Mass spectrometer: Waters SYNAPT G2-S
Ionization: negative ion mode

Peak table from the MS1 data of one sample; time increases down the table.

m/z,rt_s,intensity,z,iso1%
423.167,350,9.0e2,-,-
340.122,350,7.8e2,-,-
497.203,350,4.5e2,-,-
384.149,350,4.1e2,-,-
379.177,350,4.0e2,-,-
362.146,350,3.6e2,-,-
355.014,350,3.2e2,-,-
432.226,351,4.5e3,-,-
429.177,351,1.9e3,1,32
367.177,351,1.3e3,-,-
401.146,351,1.2e3,-,-
332.155,351,8.1e2,-,-
164.071,351,7.4e2,-,-
225.113,351,6.8e2,-,-
266.140,351,6.7e2,-,-
361.187,351,6.4e2,-,-
425.180,351,6.3e2,-,-
372.149,351,3.2e2,-,-
275.093,352,2.8e3,-,-
404.176,352,2.8e3,1,18
477.142,352,2.4e3,-,-
503.083,352,2.3e3,-,-
287.150,352,2.1e3,-,-
553.104,352,1.9e3,-,-
321.063,352,1.5e3,-,-
463.161,352,1.4e3,-,-
265.144,352,8.2e2,-,-
283.156,352,6.8e2,-,-
181.054,352,6.7e2,-,-
213.113,352,5.5e2,-,-
555.048,352,4.6e2,-,-
461.239,352,4.1e2,-,-
573.130,352,3.9e2,-,-
303.056,352,3.5e2,-,-
399.202,352,3.2e2,-,-
526.161,352,3.2e2,-,-
245.140,353,4.2e3,-,-
303.146,353,2.2e3,-,-
441.181,353,2.2e3,-,-
725.353,353,1.9e3,-,-
486.182,353,1.8e3,1,22
305.017,353,1.7e3,-,-
157.123,353,1.5e3,-,-
417.214,353,1.3e3,-,-
285.066,353,1.3e3,-,-
447.199,353,1.1e3,-,-
427.198,353,1.1e3,-,-
475.090,353,1.0e3,-,-
343.046,353,8.7e2,-,-
301.039,353,5.4e2,-,-
285.081,354,4.6e3,1,15
801.338,354,4.0e3,1,38
589.115,354,2.8e3,1,25
413.182,354,2.3e3,1,25
431.229,354,2.0e3,-,-
403.199,354,1.8e3,-,-
449.110,354,1.3e3,-,-
244.156,354,1.2e3,-,-
333.156,354,1.1e3,-,-
385.188,354,1.1e3,-,-
229.144,354,6.8e2,-,-
823.320,354,6.6e2,-,-
527.049,354,6.3e2,-,-
162.023,354,5.9e2,-,-
654.302,354,4.8e2,-,-
368.054,354,4.7e2,-,-
443.230,354,4.0e2,-,-
409.147,354,3.8e2,-,-
395.175,354,3.3e2,-,-
445.245,355,4.3e3,1,29
427.162,355,4.2e3,-,-
284.151,355,2.6e3,-,-
389.183,355,2.2e3,-,-
407.175,355,2.0e3,-,-
508.225,355,1.8e3,-,-
797.161,355,1.5e3,1,43
363.203,355,1.5e3,-,-
445.211,355,1.4e3,-,-
390.190,355,1.3e3,-,-
318.139,355,1.3e3,-,-
227.129,355,1.3e3,-,-
423.076,355,9.3e2,-,-
397.188,355,8.1e2,-,-
342.111,355,6.3e2,-,-
295.156,355,6.1e2,-,-
357.156,355,5.0e2,-,-
395.044,355,4.1e2,-,-
577.117,355,3.8e2,-,-
655.307,355,3.4e2,-,-
497.083,355,3.0e2,-,-
439.189,356,4.5e3,-,-
242.140,356,2.4e3,-,-
268.156,356,1.8e3,-,-
321.092,356,1.1e3,-,-
251.096,356,1.0e3,-,-
379.087,356,5.4e2,-,-
281.104,356,4.7e2,-,-
381.031,356,3.7e2,-,-
332.118,358,2.4e3,-,-
453.178,358,2.2e3,-,-
367.050,358,2.0e3,-,-
239.070,358,1.8e3,-,-
425.183,358,8.3e2,-,-
795.277,358,7.9e2,-,-
275.006,358,7.0e2,-,-
465.133,358,4.2e2,-,-
356.156,358,4.0e2,-,-
392.992,358,3.9e2,-,-
303.218,359,2.0e3,-,-
240.124,359,1.3e3,-,-
183.103,359,1.2e3,-,-
441.183,359,1.2e3,-,-
359.171,359,1.1e3,-,-
271.062,359,1.1e3,-,-
397.097,359,9.3e2,-,-
677.305,359,9.0e2,2,118
291.091,359,8.1e2,-,-
391.151,359,7.0e2,-,-
285.039,359,6.0e2,-,-
236.006,359,5.7e2,-,-
299.057,360,3.4e3,-,-
388.181,360,3.2e3,-,-
155.108,360,2.9e3,-,-
250.112,360,2.7e3,1,11
197.155,360,2.5e3,-,-
364.181,360,2.0e3,-,-
351.018,360,2.0e3,1,21
267.124,360,1.6e3,-,-
224.097,360,1.4e3,-,-
359.136,360,1.3e3,-,-
403.163,360,1.1e3,-,-
463.161,360,1.0e3,-,-
378.161,360,9.5e2,-,-
284.034,360,8.2e2,-,-
503.086,360,8.0e2,-,-
367.013,360,6.4e2,-,-
330.140,360,4.9e2,-,-
395.009,360,4.9e2,-,-
362.168,360,4.8e2,-,-
444.172,360,4.3e2,-,-
405.214,360,3.9e2,-,-
555.118,360,3.6e2,-,-
281.140,361,3.4e3,1,23
342.139,361,2.0e3,1,25
401.182,361,1.4e3,-,-
513.073,361,1.4e3,1,30
455.192,361,1.3e3,-,-
285.171,361,1.2e3,-,-
461.110,361,9.9e2,-,-
288.128,361,9.6e2,-,-
313.166,361,8.3e2,-,-
267.161,361,6.8e2,-,-
363.148,361,5.1e2,-,-
327.109,361,3.6e2,-,-
351.055,362,4.5e3,1,16
198.113,362,4.3e3,1,14
415.198,362,4.1e3,-,-
229.018,362,3.0e3,-,-
495.225,362,2.8e3,1,29
263.006,362,2.6e3,-,-
409.188,362,2.5e3,1,29
346.134,362,2.3e3,-,-
525.036,362,2.2e3,1,29
245.012,362,2.0e3,-,-
200.129,362,1.9e3,-,-
416.196,362,1.7e3,-,-
201.023,362,1.2e3,-,-
269.140,362,1.2e3,-,-
245.140,362,9.3e2,-,-
135.045,362,8.7e2,-,-
319.050,362,7.7e2,-,-
344.153,362,7.5e2,-,-
341.125,362,7.3e2,-,-
421.159,362,5.0e2,-,-
559.116,362,4.4e2,-,-
119.050,362,3.8e2,-,-
423.167,362,3.3e2,-,-
241.087,363,2.9e3,-,-
432.227,363,2.1e3,1,22
411.203,363,1.9e3,-,-
440.995,363,1.8e3,-,-
273.172,363,1.5e3,-,-
379.015,363,1.2e3,-,-
343.027,363,8.8e2,-,-
149.060,363,7.9e2,-,-
389.031,363,6.0e2,-,-
121.029,363,5.6e2,-,-
447.226,363,5.6e2,-,-
497.077,363,5.4e2,-,-
529.067,363,4.3e2,-,-
309.134,363,3.7e2,-,-
475.090,364,3.6e3,-,-
375.203,364,2.2e3,-,-
373.188,364,2.2e3,-,-
385.187,364,2.0e3,-,-
419.229,364,1.2e3,-,-
457.209,364,1.0e3,-,-
270.171,364,8.4e2,-,-
509.167,364,6.5e2,-,-
387.167,365,3.1e3,-,-
